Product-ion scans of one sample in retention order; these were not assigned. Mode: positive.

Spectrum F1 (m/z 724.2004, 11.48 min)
233.1816 = 33 | 313.2077 = 74 | 380.2580 = 55 | 389.2625 = 82 | 409.2785 = 76 | 409.7791 = 34 | 438.2997 = 100 | 438.8017 = 44 | 447.3076 = 94 | 467.3221 = 60 | 496.3455 = 51 | 505.3495 = 33 | 525.3658 = 61 | 525.8662 = 42 | 526.3686 = 34 | 554.3879 = 34 | 563.3943 = 65 | 583.9114 = 39 | 612.4246 = 38 | 621.4361 = 57 | 679.4807 = 42 | 680.4804 = 37

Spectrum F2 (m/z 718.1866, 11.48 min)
99.0839 = 39 | 175.1392 = 53 | 186.1289 = 44 | 244.1715 = 40 | 313.2044 = 41 | 371.7638 = 32 | 380.2561 = 42 | 380.7615 = 45 | 389.2636 = 74 | 409.2773 = 75 | 409.7801 = 31 | 438.3009 = 50 | 447.3062 = 77 | 467.3290 = 100 | 467.8242 = 33 | 496.3427 = 55 | 505.3457 = 53 | 554.8864 = 41 | 563.3911 = 33 | 621.4245 = 40 | 679.4921 = 47 | 714.9940 = 44

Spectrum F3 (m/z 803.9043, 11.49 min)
117.0993 = 29 | 158.1107 = 18 | 159.9785 = 13 | 245.1605 = 14 | 323.7124 = 12 | 352.2089 = 14 | 389.2814 = 14 | 410.2709 = 18 | 505.3071 = 16 | 526.3522 = 18 | 554.5300 = 14 | 584.4104 = 19 | 584.9055 = 18 | 659.4264 = 14 | 725.4948 = 16 | 725.8526 = 19 | 726.1688 = 20 | 726.5506 = 17 | 740.8559 = 16 | 759.9728 = 13 | 764.7152 = 13 | 803.9045 = 100

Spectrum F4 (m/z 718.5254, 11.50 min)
117.0960 = 51 | 118.0963 = 40 | 175.1360 = 45 | 233.1821 = 43 | 331.2193 = 44 | 351.2381 = 52 | 389.2590 = 58 | 409.2785 = 59 | 438.3001 = 62 | 447.3091 = 43 | 467.3235 = 100 | 467.8206 = 75 | 497.3483 = 41 | 505.3546 = 43 | 525.3637 = 41 | 525.8618 = 42 | 526.3706 = 57 | 554.3874 = 51 | 563.3954 = 41 | 603.4366 = 55 | 632.4477 = 42 | 679.4824 = 43

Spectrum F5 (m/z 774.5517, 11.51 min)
157.1112 = 5 | 186.1286 = 6 | 201.1328 = 5 | 263.1915 = 5 | 357.2359 = 8 | 380.2556 = 8 | 395.2627 = 5 | 447.3059 = 5 | 453.3133 = 10 | 467.8212 = 6 | 482.3276 = 8 | 511.3539 = 6 | 554.3970 = 6 | 628.4495 = 6 | 720.1848 = 5 | 725.5212 = 23 | 725.8456 = 20 | 726.1891 = 16 | 726.5152 = 22 | 726.8531 = 17 | 727.2106 = 8 | 774.5552 = 100

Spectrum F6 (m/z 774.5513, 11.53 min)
157.1263 = 5 | 186.1262 = 6 | 213.1575 = 4 | 286.8758 = 4 | 361.2308 = 5 | 366.2383 = 9 | 419.2782 = 5 | 424.7855 = 4 | 434.8175 = 4 | 438.3114 = 8 | 453.3070 = 5 | 460.8325 = 4 | 467.3293 = 5 | 497.3493 = 9 | 525.8595 = 5 | 725.5229 = 30 | 725.8569 = 33 | 726.1873 = 17 | 726.5259 = 11 | 726.8570 = 10 | 754.8732 = 5 | 774.5529 = 100

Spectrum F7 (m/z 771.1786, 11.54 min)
233.1818 = 10 | 361.2362 = 9 | 389.2641 = 11 | 395.2667 = 18 | 409.2817 = 9 | 424.2852 = 10 | 467.3244 = 22 | 496.3456 = 15 | 496.8370 = 11 | 525.3718 = 9 | 569.3934 = 9 | 576.8990 = 10 | 651.4487 = 10 | 679.4800 = 9 | 709.4990 = 9 | 725.5196 = 91 | 725.7652 = 11 | 725.8542 = 100 | 726.1913 = 89 | 726.5228 = 76 | 726.8544 = 19 | 768.5325 = 10

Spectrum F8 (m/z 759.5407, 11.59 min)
99.0879 = 9 | 108.0920 = 10 | 115.0810 = 9 | 117.0935 = 11 | 175.1387 = 9 | 186.1290 = 15 | 208.1350 = 8 | 380.2621 = 9 | 409.2701 = 9 | 431.2877 = 10 | 438.2996 = 15 | 447.2937 = 9 | 460.3195 = 9 | 524.7462 = 9 | 525.3775 = 10 | 545.1746 = 9 | 555.3968 = 8 | 576.8914 = 9 | 714.5018 = 10 | 737.5406 = 8 | 754.2625 = 9 | 759.5391 = 100

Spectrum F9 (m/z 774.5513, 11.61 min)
117.0937 = 3 | 157.1076 = 2 | 313.2036 = 3 | 351.2274 = 2 | 380.2569 = 3 | 395.2687 = 3 | 402.2704 = 3 | 409.7764 = 4 | 424.2823 = 4 | 438.3015 = 4 | 459.3123 = 3 | 460.3088 = 3 | 482.3267 = 2 | 505.3467 = 3 | 525.8597 = 3 | 725.5196 = 7 | 725.8527 = 13 | 726.1277 = 2 | 726.1896 = 10 | 726.3580 = 3 | 726.5309 = 3 | 774.5525 = 100

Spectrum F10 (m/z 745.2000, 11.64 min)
233.1850 = 9 | 293.6937 = 9 | 389.2603 = 12 | 409.2762 = 13 | 409.7806 = 11 | 438.2950 = 15 | 439.3004 = 7 | 467.3177 = 8 | 505.3502 = 8 | 525.3646 = 9 | 554.4009 = 10 | 583.3936 = 8 | 691.2973 = 8 | 725.5259 = 39 | 725.7222 = 7 | 725.8497 = 34 | 726.1804 = 27 | 726.5287 = 13 | 741.2190 = 7 | 741.5378 = 11 | 741.8934 = 8 | 745.2007 = 100

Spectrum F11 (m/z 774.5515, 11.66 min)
197.1208 = 4 | 233.1865 = 4 | 380.2505 = 4 | 419.2726 = 5 | 447.3154 = 3 | 460.3174 = 4 | 467.3245 = 4 | 482.3286 = 4 | 482.8225 = 4 | 511.8535 = 4 | 540.3691 = 4 | 549.3806 = 3 | 569.3954 = 4 | 569.8917 = 3 | 593.4082 = 4 | 679.4890 = 4 | 725.5177 = 7 | 725.8539 = 14 | 726.1892 = 11 | 726.5144 = 6 | 771.5381 = 4 | 774.5513 = 100

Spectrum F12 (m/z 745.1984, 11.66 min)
186.1340 = 6 | 331.2154 = 5 | 351.2472 = 5 | 351.7323 = 5 | 371.2525 = 5 | 380.2590 = 9 | 389.2595 = 6 | 409.2827 = 9 | 438.2997 = 8 | 447.3077 = 9 | 506.3463 = 6 | 525.3594 = 6 | 525.8646 = 10 | 554.3826 = 5 | 563.3960 = 6 | 574.4048 = 7 | 725.5139 = 10 | 725.8472 = 14 | 726.1899 = 9 | 726.5090 = 8 | 741.5270 = 6 | 745.1999 = 100

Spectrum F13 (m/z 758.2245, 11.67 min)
215.1640 = 53 | 233.1736 = 55 | 402.2698 = 100 | 409.2754 = 90 | 409.7770 = 52 | 410.2672 = 51 | 431.2860 = 59 | 438.7988 = 83 | 460.3151 = 55 | 489.3156 = 55 | 489.3291 = 48 | 496.3417 = 81 | 505.3478 = 52 | 518.3571 = 59 | 518.8769 = 50 | 525.3646 = 48 | 607.4193 = 51 | 612.9386 = 49 | 621.4376 = 72 | 737.5261 = 59 | 754.5483 = 50 | 755.2201 = 50

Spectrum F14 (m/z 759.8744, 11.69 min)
117.0953 = 2 | 175.1423 = 2 | 179.1246 = 3 | 313.2074 = 3 | 373.2635 = 4 | 374.7574 = 2 | 380.2591 = 5 | 433.2898 = 3 | 438.3024 = 2 | 460.3134 = 3 | 467.3199 = 4 | 467.8259 = 2 | 496.8606 = 3 | 518.3636 = 3 | 548.3708 = 2 | 563.3922 = 3 | 576.8942 = 2 | 583.4100 = 3 | 621.4400 = 3 | 679.4819 = 3 | 680.4811 = 3 | 759.8752 = 100

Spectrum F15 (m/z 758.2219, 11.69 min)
186.1306 = 55 | 322.7191 = 41 | 375.2487 = 55 | 379.2433 = 45 | 380.2578 = 61 | 409.2726 = 46 | 431.2915 = 45 | 438.2990 = 84 | 460.3177 = 66 | 467.3264 = 58 | 467.8214 = 80 | 489.3420 = 54 | 489.8382 = 55 | 491.3309 = 67 | 496.3456 = 100 | 505.3447 = 44 | 547.3843 = 45 | 548.3710 = 44 | 549.3766 = 57 | 554.3925 = 43 | 577.4010 = 57 | 612.4313 = 74

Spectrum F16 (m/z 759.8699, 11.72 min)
117.0937 = 4 | 186.1321 = 3 | 342.2313 = 3 | 371.2487 = 2 | 372.2373 = 2 | 373.2509 = 5 | 402.2623 = 3 | 431.2853 = 5 | 433.2921 = 3 | 447.3070 = 3 | 448.3123 = 2 | 451.3040 = 2 | 460.8134 = 3 | 467.3172 = 4 | 467.8232 = 3 | 489.3353 = 3 | 491.3276 = 3 | 505.3507 = 3 | 518.8504 = 3 | 679.4753 = 3 | 737.5178 = 3 | 759.8707 = 100

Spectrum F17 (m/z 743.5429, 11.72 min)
117.0939 = 33 | 175.1367 = 54 | 273.1963 = 43 | 313.2036 = 33 | 322.7133 = 40 | 351.2318 = 46 | 371.2446 = 35 | 380.2523 = 44 | 389.2585 = 54 | 409.2757 = 49 | 438.2975 = 100 | 438.7989 = 33 | 447.3052 = 41 | 467.3148 = 47 | 467.8219 = 64 | 496.3377 = 39 | 525.3654 = 49 | 526.3660 = 38 | 545.3725 = 32 | 554.3842 = 41 | 555.3868 = 34 | 738.5222 = 33

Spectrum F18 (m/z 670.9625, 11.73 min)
97.0712 = 24 | 157.1174 = 21 | 166.0001 = 19 | 205.1261 = 20 | 255.0653 = 25 | 377.9049 = 18 | 397.2704 = 20 | 438.8189 = 18 | 439.2896 = 22 | 467.8145 = 24 | 489.3357 = 22 | 505.3437 = 24 | 505.8265 = 21 | 534.3499 = 33 | 555.3865 = 20 | 555.8776 = 20 | 557.7103 = 19 | 583.4033 = 20 | 591.4255 = 21 | 611.2859 = 24 | 621.7306 = 21 | 670.9577 = 100

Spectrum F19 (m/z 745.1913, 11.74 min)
117.0946 = 3 | 186.1287 = 3 | 313.2007 = 2 | 342.2236 = 3 | 380.2512 = 5 | 389.2531 = 5 | 409.2778 = 2 | 409.7804 = 3 | 438.2931 = 5 | 438.7935 = 4 | 447.2997 = 4 | 467.3184 = 4 | 467.8167 = 3 | 496.3358 = 4 | 505.3412 = 5 | 525.3557 = 4 | 554.3798 = 3 | 563.3861 = 3 | 621.4261 = 3 | 679.4750 = 3 | 737.5083 = 4 | 745.1909 = 100

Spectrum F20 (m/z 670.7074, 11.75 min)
157.1279 = 16 | 233.1774 = 17 | 322.2008 = 16 | 330.2148 = 19 | 377.2433 = 16 | 389.2531 = 20 | 433.2740 = 17 | 447.7711 = 15 | 453.2907 = 19 | 453.8190 = 15 | 468.3132 = 15 | 489.3145 = 16 | 505.3217 = 15 | 508.9845 = 18 | 519.3334 = 15 | 531.3542 = 16 | 570.0589 = 15 | 592.0743 = 16 | 595.3779 = 19 | 664.9432 = 15 | 667.4244 = 19 | 670.7141 = 100

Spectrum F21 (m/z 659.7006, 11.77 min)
101.1025 = 14 | 133.0909 = 12 | 251.0385 = 12 | 277.2068 = 11 | 294.1782 = 12 | 415.7652 = 17 | 417.2671 = 12 | 419.9183 = 13 | 424.2703 = 16 | 424.7759 = 12 | 482.3229 = 11 | 482.9157 = 13 | 492.3540 = 11 | 511.3420 = 12 | 525.3430 = 12 | 546.3667 = 12 | 614.4177 = 12 | 628.4523 = 12 | 634.9277 = 11 | 637.2743 = 11 | 656.0749 = 11 | 659.7051 = 100

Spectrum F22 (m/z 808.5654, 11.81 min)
213.8404 = 10 | 253.1728 = 10 | 337.2141 = 11 | 386.2442 = 9 | 431.2999 = 11 | 438.2945 = 11 | 461.2876 = 10 | 469.1069 = 9 | 495.8238 = 10 | 511.3483 = 15 | 546.7070 = 11 | 555.3870 = 10 | 561.3859 = 11 | 679.4799 = 10 | 745.1930 = 15 | 745.2413 = 12 | 759.5358 = 34 | 759.8658 = 34 | 760.2005 = 13 | 760.5377 = 14 | 779.9570 = 11 | 808.5640 = 100

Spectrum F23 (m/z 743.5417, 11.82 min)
175.1376 = 37 | 186.1295 = 35 | 380.2557 = 35 | 389.2616 = 66 | 409.2762 = 100 | 438.2965 = 80 | 438.7962 = 53 | 447.3029 = 91 | 467.3166 = 58 | 467.8205 = 35 | 487.3323 = 33 | 496.3403 = 67 | 496.8434 = 41 | 505.3422 = 37 | 525.3653 = 44 | 525.8644 = 33 | 554.3821 = 45 | 563.3918 = 41 | 564.3907 = 32 | 583.4047 = 36 | 621.4360 = 45 | 737.5190 = 36

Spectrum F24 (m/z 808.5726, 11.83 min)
186.1236 = 10 | 389.2589 = 11 | 417.2653 = 17 | 461.2781 = 12 | 487.3572 = 10 | 505.3600 = 21 | 533.3550 = 16 | 744.8603 = 11 | 745.1870 = 14 | 745.2259 = 12 | 750.1726 = 10 | 753.5195 = 11 | 759.5423 = 18 | 759.8832 = 17 | 760.2022 = 31 | 760.5394 = 16 | 760.8650 = 12 | 763.8591 = 11 | 765.7820 = 11 | 766.0352 = 11 | 806.6095 = 11 | 808.5711 = 100

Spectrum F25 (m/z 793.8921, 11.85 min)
186.1227 = 8 | 267.1913 = 8 | 315.8889 = 7 | 386.2507 = 8 | 395.2538 = 8 | 409.2781 = 10 | 424.2775 = 9 | 431.2838 = 8 | 438.2943 = 8 | 438.7982 = 9 | 453.3063 = 9 | 482.3347 = 12 | 511.3443 = 10 | 525.3810 = 7 | 547.8656 = 10 | 737.5318 = 7 | 744.8552 = 25 | 745.1890 = 46 | 745.5251 = 41 | 745.8731 = 30 | 746.1914 = 8 | 793.8923 = 100

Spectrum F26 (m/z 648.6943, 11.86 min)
117.0904 = 16 | 172.1153 = 17 | 175.0908 = 15 | 177.0164 = 21 | 177.1169 = 15 | 194.1329 = 15 | 257.8410 = 17 | 380.7571 = 15 | 409.2677 = 26 | 431.8000 = 15 | 435.2646 = 19 | 451.8015 = 18 | 453.3029 = 29 | 458.9838 = 15 | 482.3305 = 15 | 482.8230 = 15 | 519.8488 = 22 | 582.8931 = 18 | 624.0911 = 15 | 635.9218 = 16 | 645.1914 = 16 | 648.6982 = 100

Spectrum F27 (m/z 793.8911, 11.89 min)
233.1756 = 14 | 247.8336 = 7 | 249.0683 = 7 | 266.1882 = 7 | 306.7030 = 7 | 328.2092 = 7 | 450.9485 = 7 | 453.2964 = 8 | 467.8425 = 8 | 482.8359 = 7 | 503.3204 = 8 | 505.3473 = 7 | 569.3913 = 7 | 592.0386 = 9 | 720.0067 = 7 | 744.8676 = 21 | 745.1993 = 47 | 745.5231 = 19 | 745.8658 = 12 | 746.2007 = 10 | 779.9858 = 9 | 793.8931 = 100

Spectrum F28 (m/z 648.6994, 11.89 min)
151.0851 = 20 | 310.9758 = 22 | 344.2232 = 22 | 352.2213 = 24 | 362.2269 = 24 | 374.6895 = 21 | 408.2772 = 25 | 416.2613 = 23 | 453.8013 = 31 | 468.3269 = 26 | 474.5615 = 26 | 482.3424 = 21 | 496.3248 = 22 | 540.3859 = 21 | 554.8747 = 25 | 577.9028 = 37 | 583.4070 = 22 | 609.3890 = 38 | 610.3955 = 22 | 628.9429 = 22 | 646.8069 = 23 | 648.6975 = 100

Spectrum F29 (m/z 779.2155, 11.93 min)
99.0849 = 8 | 108.0867 = 8 | 115.0746 = 12 | 157.1058 = 10 | 215.1474 = 9 | 244.1693 = 10 | 306.1837 = 9 | 373.2472 = 8 | 375.2425 = 10 | 402.2490 = 9 | 405.1769 = 9 | 431.2800 = 20 | 438.7971 = 8 | 467.3117 = 16 | 473.1566 = 9 | 525.8661 = 12 | 547.3809 = 14 | 554.4055 = 9 | 605.4090 = 12 | 759.8526 = 9 | 776.7742 = 8 | 779.2172 = 100

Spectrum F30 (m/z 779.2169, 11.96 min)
117.0922 = 11 | 157.1057 = 9 | 177.1164 = 9 | 373.2422 = 11 | 409.2749 = 9 | 431.2907 = 9 | 431.8132 = 9 | 432.3111 = 11 | 438.3054 = 8 | 460.8028 = 8 | 489.3185 = 12 | 496.3364 = 14 | 517.8185 = 11 | 525.8702 = 8 | 546.3700 = 9 | 574.3983 = 8 | 583.2081 = 8 | 654.3853 = 9 | 665.4468 = 9 | 743.8293 = 9 | 777.5255 = 10 | 779.2144 = 100

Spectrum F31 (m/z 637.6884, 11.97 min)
164.0060 = 52 | 187.1197 = 53 | 233.0873 = 47 | 235.0241 = 66 | 235.0515 = 50 | 322.7011 = 48 | 351.7240 = 82 | 395.2541 = 50 | 409.1961 = 57 | 439.2965 = 46 | 445.2868 = 78 | 445.5092 = 46 | 460.2951 = 60 | 469.3299 = 86 | 475.3151 = 76 | 482.8151 = 50 | 496.3408 = 48 | 528.3577 = 60 | 540.3609 = 50 | 555.8854 = 50 | 575.3850 = 57 | 637.6899 = 100

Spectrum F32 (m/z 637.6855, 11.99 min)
137.1114 = 45 | 163.0025 = 40 | 172.1147 = 40 | 219.1754 = 42 | 233.0815 = 57 | 318.1249 = 48 | 341.2116 = 39 | 371.2406 = 47 | 373.2735 = 42 | 388.2446 = 43 | 430.9564 = 40 | 435.3006 = 55 | 436.2800 = 45 | 439.7833 = 48 | 504.8317 = 64 | 511.3517 = 45 | 556.7172 = 46 | 561.1869 = 51 | 566.2609 = 43 | 583.3936 = 42 | 633.9512 = 41 | 637.6896 = 100

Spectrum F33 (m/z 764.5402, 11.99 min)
90.9799 = 8 | 117.0910 = 8 | 157.1287 = 8 | 308.1765 = 8 | 379.7571 = 10 | 402.7712 = 8 | 409.2927 = 12 | 447.3018 = 9 | 466.3059 = 8 | 467.8189 = 8 | 496.3519 = 11 | 525.3550 = 9 | 554.3770 = 10 | 583.4216 = 9 | 583.9033 = 10 | 738.5222 = 8 | 744.8497 = 13 | 744.9575 = 8 | 745.2029 = 17 | 745.5177 = 10 | 760.8682 = 12 | 764.5408 = 100

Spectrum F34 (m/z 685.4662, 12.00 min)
87.0450 = 21 | 90.0701 = 21 | 140.0272 = 19 | 219.1636 = 18 | 359.0432 = 20 | 359.2353 = 20 | 363.2214 = 18 | 381.7556 = 18 | 409.2565 = 19 | 421.9249 = 19 | 432.2833 = 18 | 447.3237 = 24 | 513.2545 = 18 | 519.3414 = 29 | 584.8896 = 19 | 591.4128 = 31 | 627.9788 = 18 | 667.4432 = 21 | 681.9669 = 23 | 682.2128 = 19 | 683.3774 = 27 | 685.4659 = 100

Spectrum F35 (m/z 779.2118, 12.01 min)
208.1407 = 5 | 233.1751 = 4 | 317.2027 = 4 | 351.2347 = 5 | 389.2503 = 5 | 409.2737 = 7 | 431.2862 = 5 | 438.3032 = 7 | 438.7956 = 4 | 460.3095 = 9 | 467.3623 = 4 | 489.2959 = 4 | 496.3493 = 5 | 505.3304 = 4 | 518.3507 = 5 | 525.3582 = 5 | 549.3690 = 6 | 576.8831 = 4 | 583.4061 = 6 | 606.4217 = 4 | 765.1557 = 4 | 779.2114 = 100

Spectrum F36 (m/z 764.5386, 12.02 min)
186.1270 = 6 | 247.8277 = 4 | 331.2158 = 8 | 351.2357 = 7 | 380.2475 = 10 | 425.1557 = 5 | 438.8010 = 6 | 447.2976 = 5 | 467.3188 = 6 | 468.3201 = 4 | 505.3389 = 8 | 525.3628 = 5 | 526.3508 = 4 | 554.3904 = 5 | 554.8825 = 5 | 561.3784 = 4 | 583.4025 = 5 | 744.8499 = 12 | 745.1859 = 9 | 745.8665 = 6 | 762.8698 = 5 | 764.5376 = 100

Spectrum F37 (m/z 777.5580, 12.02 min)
103.0778 = 40 | 117.0929 = 59 | 215.1483 = 41 | 335.2112 = 91 | 380.2519 = 57 | 409.2685 = 59 | 431.2870 = 59 | 447.2976 = 46 | 496.3428 = 100 | 496.8383 = 49 | 525.3695 = 53 | 546.3278 = 41 | 554.3820 = 52 | 554.8809 = 48 | 583.4033 = 58 | 605.4263 = 40 | 622.4423 = 43 | 723.4996 = 46 | 730.9843 = 40 | 732.7430 = 40 | 737.4993 = 44 | 774.5242 = 48

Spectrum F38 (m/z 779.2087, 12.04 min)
175.1373 = 5 | 233.1754 = 4 | 313.1996 = 8 | 402.2643 = 6 | 409.2760 = 5 | 429.2945 = 5 | 431.2746 = 5 | 438.3032 = 5 | 460.8070 = 5 | 489.3278 = 6 | 490.3223 = 5 | 496.3331 = 6 | 518.3497 = 11 | 518.8500 = 7 | 525.3525 = 7 | 547.8743 = 5 | 576.4148 = 6 | 605.8918 = 4 | 679.4628 = 5 | 723.5110 = 4 | 777.6100 = 6 | 779.2109 = 100

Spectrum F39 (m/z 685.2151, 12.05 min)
225.1358 = 15 | 314.2031 = 15 | 338.7173 = 16 | 343.2251 = 20 | 349.1840 = 31 | 366.2378 = 18 | 373.2446 = 32 | 425.2777 = 21 | 429.2843 = 15 | 446.2905 = 18 | 460.8088 = 16 | 484.6620 = 16 | 497.3286 = 21 | 511.2905 = 18 | 568.3698 = 17 | 577.3721 = 15 | 627.9356 = 17 | 648.9314 = 15 | 657.4468 = 16 | 667.4396 = 18 | 681.9667 = 16 | 685.2177 = 100

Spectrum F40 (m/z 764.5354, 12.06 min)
117.0923 = 4 | 313.2000 = 3 | 380.2433 = 4 | 438.2930 = 5 | 447.3009 = 4 | 467.3100 = 4 | 496.3345 = 6 | 496.8356 = 4 | 497.8589 = 3 | 505.3416 = 3 | 525.3597 = 3 | 554.8806 = 5 | 583.4041 = 4 | 583.9143 = 3 | 679.4714 = 4 | 719.4995 = 3 | 737.5099 = 3 | 738.4979 = 3 | 744.8439 = 3 | 745.1957 = 3 | 745.5167 = 3 | 764.5350 = 100

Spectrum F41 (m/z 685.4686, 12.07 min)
133.0835 = 16 | 166.0933 = 10 | 343.2254 = 12 | 351.2396 = 12 | 388.2524 = 10 | 407.2623 = 11 | 431.2864 = 11 | 446.3006 = 10 | 466.3007 = 10 | 467.2972 = 18 | 468.3092 = 12 | 474.9822 = 10 | 476.3026 = 10 | 477.3150 = 14 | 489.3244 = 14 | 511.3385 = 14 | 554.3825 = 11 | 576.8934 = 10 | 584.3898 = 14 | 585.4016 = 10 | 632.2427 = 11 | 685.4667 = 100

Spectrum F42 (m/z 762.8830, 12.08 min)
175.1383 = 37 | 313.2021 = 43 | 322.7140 = 40 | 331.2098 = 41 | 389.2603 = 59 | 409.2731 = 44 | 409.7772 = 60 | 438.2931 = 50 | 447.2979 = 94 | 466.3047 = 37 | 467.3107 = 100 | 467.8165 = 95 | 495.8261 = 54 | 496.3306 = 94 | 496.8387 = 46 | 525.8613 = 54 | 554.8734 = 47 | 583.9094 = 59 | 621.4263 = 46 | 641.9622 = 38 | 737.5218 = 82 | 760.5135 = 46

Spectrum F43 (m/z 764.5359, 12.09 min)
99.0794 = 4 | 117.0913 = 5 | 186.1255 = 6 | 409.2766 = 5 | 409.7779 = 3 | 438.2962 = 5 | 447.2977 = 3 | 467.3176 = 7 | 467.8170 = 5 | 496.3360 = 2 | 505.3382 = 3 | 525.3513 = 5 | 554.8780 = 4 | 583.4084 = 3 | 621.4266 = 3 | 622.4362 = 3 | 679.4711 = 4 | 728.5010 = 2 | 737.5120 = 3 | 738.5204 = 3 | 745.1832 = 2 | 764.5369 = 100

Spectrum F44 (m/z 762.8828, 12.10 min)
117.0917 = 78 | 206.1467 = 55 | 351.2296 = 53 | 380.2478 = 88 | 380.7505 = 61 | 409.2705 = 100 | 409.7720 = 81 | 438.2955 = 74 | 438.7961 = 56 | 447.3011 = 53 | 467.3082 = 78 | 467.8176 = 52 | 496.3334 = 49 | 496.8311 = 45 | 505.3405 = 51 | 525.3568 = 61 | 526.3638 = 59 | 554.3793 = 47 | 554.8806 = 70 | 612.4136 = 65 | 679.4624 = 44 | 737.5147 = 85

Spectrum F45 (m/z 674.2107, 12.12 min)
157.1273 = 8 | 294.0221 = 9 | 301.2158 = 11 | 323.2567 = 10 | 328.2080 = 9 | 366.2073 = 8 | 380.7443 = 9 | 410.2666 = 9 | 416.9474 = 9 | 438.2938 = 12 | 445.9768 = 9 | 453.2948 = 12 | 463.3087 = 10 | 533.3566 = 9 | 541.9720 = 9 | 566.3856 = 11 | 584.2905 = 9 | 584.3818 = 8 | 586.3827 = 9 | 634.4384 = 9 | 639.4205 = 10 | 674.2115 = 100

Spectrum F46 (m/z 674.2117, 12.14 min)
133.0947 = 12 | 245.1606 = 12 | 346.2221 = 13 | 347.2142 = 14 | 352.2405 = 14 | 357.2353 = 15 | 371.2539 = 16 | 386.2569 = 13 | 389.2545 = 15 | 400.7647 = 12 | 402.2565 = 12 | 403.2461 = 14 | 460.3181 = 21 | 482.8133 = 18 | 483.3180 = 16 | 484.1326 = 14 | 512.8335 = 13 | 528.0670 = 14 | 555.3806 = 13 | 584.3865 = 12 | 638.7570 = 13 | 674.2045 = 100

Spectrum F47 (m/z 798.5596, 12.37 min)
100.0901 = 9 | 158.9655 = 11 | 175.1340 = 12 | 306.1887 = 10 | 315.7060 = 9 | 317.0072 = 10 | 350.2212 = 10 | 351.7258 = 9 | 400.2634 = 9 | 422.2820 = 10 | 438.2938 = 9 | 460.3017 = 13 | 460.8088 = 9 | 467.3096 = 9 | 496.8484 = 10 | 547.8637 = 10 | 600.3727 = 10 | 663.4547 = 11 | 680.4655 = 12 | 692.4661 = 9 | 796.6062 = 12 | 798.5560 = 100

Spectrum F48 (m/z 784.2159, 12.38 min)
117.0929 = 24 | 133.0880 = 12 | 186.1221 = 12 | 233.1828 = 15 | 244.1649 = 12 | 322.2035 = 12 | 351.7336 = 17 | 380.2518 = 22 | 389.2530 = 20 | 409.2733 = 18 | 438.2870 = 19 | 463.6515 = 12 | 467.8165 = 12 | 526.3649 = 12 | 554.3625 = 16 | 582.3848 = 12 | 621.4179 = 13 | 764.1993 = 31 | 764.5268 = 23 | 764.8679 = 25 | 764.9071 = 17 | 784.2166 = 100

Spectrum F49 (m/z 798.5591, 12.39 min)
99.0784 = 9 | 100.0882 = 11 | 175.1348 = 10 | 282.1959 = 11 | 359.0038 = 10 | 401.2547 = 10 | 413.2538 = 10 | 438.8021 = 10 | 496.3274 = 14 | 518.3373 = 11 | 518.8644 = 12 | 519.3509 = 10 | 526.3585 = 10 | 548.3734 = 12 | 583.3920 = 11 | 758.0005 = 11 | 758.7560 = 10 | 779.2025 = 11 | 781.5491 = 10 | 793.1488 = 10 | 793.3671 = 10 | 798.5579 = 100

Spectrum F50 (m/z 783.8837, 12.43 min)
215.1476 = 4 | 234.1815 = 4 | 313.2010 = 6 | 327.2401 = 4 | 331.2201 = 5 | 351.2242 = 5 | 389.2571 = 5 | 409.7709 = 6 | 438.2954 = 9 | 467.3176 = 7 | 467.8188 = 6 | 496.3309 = 6 | 525.3546 = 5 | 553.3655 = 6 | 554.3784 = 6 | 554.8886 = 4 | 621.4298 = 7 | 681.4413 = 4 | 723.0178 = 4 | 725.5806 = 5 | 778.8528 = 4 | 783.8828 = 100

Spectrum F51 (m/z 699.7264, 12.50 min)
211.0080 = 14 | 213.1126 = 19 | 221.0293 = 15 | 309.1806 = 14 | 349.2137 = 18 | 351.2408 = 30 | 372.2350 = 22 | 373.2522 = 21 | 373.7516 = 15 | 422.4372 = 26 | 441.2787 = 15 | 482.3320 = 17 | 510.4995 = 15 | 512.3203 = 15 | 534.8405 = 15 | 542.0367 = 14 | 563.3710 = 16 | 585.3961 = 15 | 590.8875 = 16 | 654.7733 = 15 | 666.9516 = 14 | 699.7283 = 100

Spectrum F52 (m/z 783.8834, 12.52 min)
244.1677 = 4 | 313.2065 = 3 | 351.2291 = 4 | 371.2461 = 3 | 389.2572 = 4 | 409.2694 = 7 | 409.7713 = 4 | 429.3005 = 4 | 438.2916 = 9 | 467.3117 = 7 | 496.3333 = 5 | 496.8361 = 5 | 505.3411 = 4 | 526.3627 = 3 | 553.3792 = 4 | 554.3766 = 5 | 563.3867 = 4 | 582.3860 = 4 | 583.8890 = 4 | 612.4313 = 4 | 737.5137 = 5 | 783.8819 = 100

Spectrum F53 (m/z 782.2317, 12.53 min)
247.8313 = 50 | 351.2319 = 34 | 371.2469 = 100 | 409.7663 = 38 | 438.2915 = 74 | 465.8451 = 33 | 467.3148 = 84 | 467.8056 = 36 | 468.3107 = 47 | 496.3336 = 66 | 506.3474 = 35 | 525.3537 = 63 | 525.8555 = 69 | 526.3629 = 59 | 554.3792 = 93 | 554.8788 = 51 | 582.3920 = 43 | 612.9368 = 52 | 621.4315 = 41 | 669.4576 = 33 | 679.4658 = 48 | 737.5195 = 65

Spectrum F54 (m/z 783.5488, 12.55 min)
117.0936 = 5 | 215.1481 = 4 | 244.1696 = 7 | 255.1596 = 5 | 371.2423 = 5 | 380.2496 = 7 | 409.2667 = 5 | 437.2827 = 7 | 438.2873 = 10 | 467.3079 = 9 | 467.8255 = 8 | 516.3642 = 4 | 524.0087 = 4 | 525.3566 = 10 | 525.8612 = 6 | 554.8751 = 5 | 621.4313 = 6 | 679.4717 = 7 | 737.5087 = 7 | 747.5052 = 4 | 780.9336 = 3 | 783.5462 = 100

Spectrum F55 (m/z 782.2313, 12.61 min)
97.0664 = 45 | 322.2034 = 55 | 327.2293 = 45 | 331.1428 = 41 | 331.2111 = 53 | 371.2456 = 100 | 389.2551 = 79 | 409.2770 = 64 | 438.2951 = 81 | 438.7973 = 43 | 467.3143 = 84 | 505.3297 = 51 | 525.3521 = 94 | 525.8572 = 52 | 554.3782 = 66 | 554.8738 = 53 | 563.3828 = 47 | 574.8947 = 41 | 583.4048 = 43 | 679.4702 = 82 | 737.5046 = 76 | 778.6142 = 48

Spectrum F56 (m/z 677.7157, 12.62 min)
117.0960 = 10 | 273.1888 = 8 | 291.8687 = 11 | 353.8808 = 11 | 361.6909 = 8 | 365.2345 = 10 | 373.2379 = 13 | 381.7501 = 9 | 415.9390 = 13 | 424.2727 = 9 | 438.3026 = 8 | 460.3230 = 9 | 467.8318 = 10 | 467.9765 = 8 | 470.3103 = 10 | 496.3422 = 20 | 541.3665 = 9 | 555.3694 = 8 | 598.4266 = 8 | 612.4189 = 12 | 613.4200 = 9 | 677.7132 = 100

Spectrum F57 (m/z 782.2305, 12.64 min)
175.1344 = 70 | 233.1786 = 48 | 371.2492 = 74 | 379.2411 = 91 | 380.7546 = 62 | 381.2570 = 57 | 389.2556 = 68 | 409.2752 = 100 | 438.2929 = 70 | 447.3023 = 74 | 467.3110 = 71 | 467.8142 = 58 | 496.3362 = 55 | 496.8349 = 94 | 505.3416 = 84 | 524.3556 = 72 | 525.3597 = 79 | 525.8710 = 57 | 554.3800 = 66 | 563.3818 = 52 | 612.4252 = 74 | 737.5217 = 56

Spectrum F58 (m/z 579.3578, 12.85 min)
158.9665 = 9 | 174.9422 = 12 | 178.9910 = 11 | 215.1059 = 10 | 216.0658 = 12 | 273.1756 = 9 | 282.9211 = 10 | 296.0986 = 9 | 305.1568 = 9 | 323.6503 = 9 | 327.2268 = 10 | 328.2659 = 9 | 367.1479 = 9 | 417.2401 = 10 | 423.0917 = 9 | 439.0937 = 10 | 445.0835 = 11 | 445.1170 = 9 | 445.1521 = 11 | 531.2977 = 9 | 546.7499 = 13 | 579.3582 = 100

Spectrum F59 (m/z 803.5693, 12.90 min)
186.1274 = 13 | 233.0824 = 13 | 267.1824 = 12 | 342.2166 = 12 | 352.2330 = 12 | 380.2324 = 13 | 409.2772 = 14 | 433.7069 = 12 | 438.7832 = 13 | 439.2932 = 16 | 467.3246 = 16 | 505.3311 = 15 | 554.3900 = 17 | 556.3951 = 12 | 582.8976 = 12 | 583.4122 = 15 | 612.4004 = 12 | 633.0870 = 13 | 640.4915 = 12 | 737.4843 = 16 | 795.5494 = 17 | 803.5656 = 100

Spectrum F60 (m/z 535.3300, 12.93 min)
117.0075 = 10 | 162.9972 = 13 | 180.9081 = 13 | 181.9873 = 11 | 183.1046 = 12 | 228.9698 = 10 | 230.9995 = 12 | 236.9955 = 10 | 255.0625 = 17 | 301.2165 = 44 | 302.2234 = 20 | 302.9688 = 10 | 304.0112 = 10 | 311.1725 = 10 | 330.2312 = 10 | 355.2613 = 12 | 373.2019 = 10 | 449.2064 = 10 | 467.1544 = 10 | 486.3391 = 10 | 490.3105 = 10 | 535.3318 = 100

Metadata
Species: Mus musculus
Acquired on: maXis
Study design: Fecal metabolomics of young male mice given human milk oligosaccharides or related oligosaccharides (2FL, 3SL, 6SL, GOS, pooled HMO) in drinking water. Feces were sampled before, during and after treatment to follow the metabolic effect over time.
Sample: treatment: GOS in drinking water; treatment stage: Treatment; material: feces; time: day of treatment: d7; method: C18 reverse phase, positive ESI LC-MS/MS
